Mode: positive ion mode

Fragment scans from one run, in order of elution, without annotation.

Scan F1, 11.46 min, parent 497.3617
| m/z | rel. int. |
|---|---|
| 241.0855 | 100 |
| 199.0750 | 36 |
| 297.1477 | 26 |
| 273.1115 | 24 |
| 353.2110 | 8 |
| 255.1374 | 7 |
| 329.1740 | 7 |
| 213.0907 | 7 |
| 311.1993 | 3 |
| 447.3460 | 2 |
| 259.0955 | 2 |
| 315.1584 | 1 |

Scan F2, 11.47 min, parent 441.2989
| m/z | rel. int. |
|---|---|
| 241.0852 | 100 |
| 199.0752 | 35 |
| 297.1479 | 34 |
| 273.1116 | 32 |
| 255.1369 | 17 |
| 329.1735 | 8 |
| 95.0852 | 6 |
| 213.0911 | 6 |
| 81.0696 | 5 |

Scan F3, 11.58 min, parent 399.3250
| m/z | rel. int. |
|---|---|
| 399.3252 | 100 |
| 273.1842 | 42 |
| 217.1220 | 16 |
| 229.1582 | 5 |
| 287.2010 | 2 |
| 173.0958 | 1 |
| 199.0722 | 1 |
| 219.1737 | 1 |
| 314.2594 | 1 |
| 83.0852 | 1 |
| 343.2639 | 1 |

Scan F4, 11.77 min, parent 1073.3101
| m/z | rel. int. |
|---|---|
| 355.0698 | 100 |
| 91.0573 | 67 |
| 299.0610 | 67 |
| 359.0285 | 64 |
| 285.0090 | 63 |
| 356.0703 | 48 |
| 360.0286 | 30 |
| 300.0615 | 30 |
| 167.0553 | 28 |
| 429.0878 | 24 |
| 286.0078 | 22 |
| 371.1002 | 20 |
| 225.0424 | 19 |
| 430.0882 | 18 |
| 149.0439 | 12 |
| 372.1013 | 11 |
| 223.0632 | 11 |
| 281.0505 | 10 |

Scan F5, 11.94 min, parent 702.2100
| m/z | rel. int. |
|---|---|
| 355.0697 | 100 |
| 285.0091 | 92 |
| 299.0609 | 82 |
| 91.0573 | 76 |
| 359.0282 | 74 |
| 225.0427 | 46 |
| 223.0635 | 42 |
| 429.0883 | 29 |
| 167.0553 | 28 |
| 371.1010 | 20 |
| 149.0447 | 15 |
| 281.0500 | 10 |
| 268.9778 | 10 |
| 341.0172 | 7 |
| 342.9968 | 7 |
| 283.0296 | 7 |
| 373.0804 | 7 |
| 114.0733 | 7 |

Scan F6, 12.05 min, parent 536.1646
| m/z | rel. int. |
|---|---|
| 299.0610 | 100 |
| 167.0553 | 29 |
| 344.9763 | 16 |
| 149.0448 | 15 |
| 415.0362 | 14 |
| 281.0503 | 12 |
| 91.0573 | 11 |
| 359.0283 | 9 |
| 239.0948 | 8 |
| 283.0299 | 7 |
| 225.0428 | 5 |
| 503.1076 | 5 |
| 223.0636 | 4 |
| 221.0843 | 3 |
| 447.3470 | 2 |
| 322.0782 | 1 |
| 342.9977 | 1 |

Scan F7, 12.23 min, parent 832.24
| m/z | rel. int. |
|---|---|
| 355.0698 | 100 |
| 299.0609 | 96 |
| 239.0950 | 57 |
| 285.0089 | 54 |
| 91.0573 | 49 |
| 167.0554 | 35 |
| 359.0287 | 26 |
| 225.0430 | 25 |
| 344.9762 | 19 |
| 221.0842 | 18 |
| 149.0447 | 18 |
| 281.0509 | 10 |
| 415.0372 | 9 |
| 418.9919 | 8 |
| 373.0809 | 8 |
| 429.0878 | 7 |
| 283.0293 | 5 |
| 114.0731 | 3 |

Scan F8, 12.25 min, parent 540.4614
| m/z | rel. int. |
|---|---|
| 90.0549 | 100 |
| 298.2375 | 20 |
| 312.2529 | 19 |
| 326.2681 | 9 |
| 316.2481 | 8 |
| 209.1901 | 6 |
| 121.1014 | 6 |
| 81.0699 | 6 |
| 83.0855 | 4 |
| 95.0854 | 4 |
| 97.1011 | 4 |
| 135.1169 | 4 |
| 330.2629 | 3 |
| 107.0854 | 3 |
| 344.2795 | 3 |
| 109.1009 | 3 |
| 237.2223 | 2 |
| 280.2280 | 2 |

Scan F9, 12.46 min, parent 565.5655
| m/z | rel. int. |
|---|---|
| 282.2783 | 100 |
| 310.3095 | 94 |
| 309.3252 | 35 |
| 281.2945 | 30 |
| 327.3360 | 30 |
| 299.3049 | 24 |
| 565.5665 | 18 |
| 547.5515 | 1 |

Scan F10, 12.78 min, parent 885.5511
| m/z | rel. int. |
|---|---|
| 547.2332 | 100 |
| 607.2542 | 57 |
| 606.2440 | 22 |
| 579.2619 | 13 |
| 885.5586 | 11 |
| 519.2356 | 9 |
| 473.1952 | 4 |
| 475.2102 | 4 |
| 547.1502 | 3 |
| 857.5557 | 3 |
| 474.2001 | 2 |
| 546.2222 | 2 |
| 447.2176 | 2 |
| 519.3110 | 2 |
| 467.9668 | 2 |
| 215.1792 | 2 |
| 275.1087 | 2 |

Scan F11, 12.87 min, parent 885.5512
| m/z | rel. int. |
|---|---|
| 547.2334 | 100 |
| 607.2551 | 50 |
| 606.2461 | 14 |
| 579.2607 | 12 |
| 519.2416 | 9 |
| 885.5561 | 9 |
| 475.2094 | 4 |
| 474.2003 | 4 |
| 473.1914 | 3 |
| 546.2244 | 2 |
| 447.2162 | 2 |
| 857.5543 | 2 |
| 446.2087 | 2 |
| 534.2244 | 1 |
| 490.2404 | 1 |
| 316.7812 | 1 |
| 575.2189 | 1 |
| 308.2538 | 1 |

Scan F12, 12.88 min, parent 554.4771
| m/z | rel. int. |
|---|---|
| 90.0549 | 100 |
| 312.2525 | 45 |
| 330.2632 | 19 |
| 135.1166 | 7 |
| 205.1955 | 6 |
| 121.1008 | 6 |
| 109.1013 | 6 |
| 81.0699 | 5 |
| 149.1327 | 5 |
| 223.2053 | 5 |
| 97.1011 | 5 |
| 252.2316 | 5 |
| 83.0855 | 5 |
| 95.0854 | 5 |
| 280.2258 | 4 |
| 123.1167 | 4 |
| 107.0855 | 2 |
| 536.3887 | 1 |
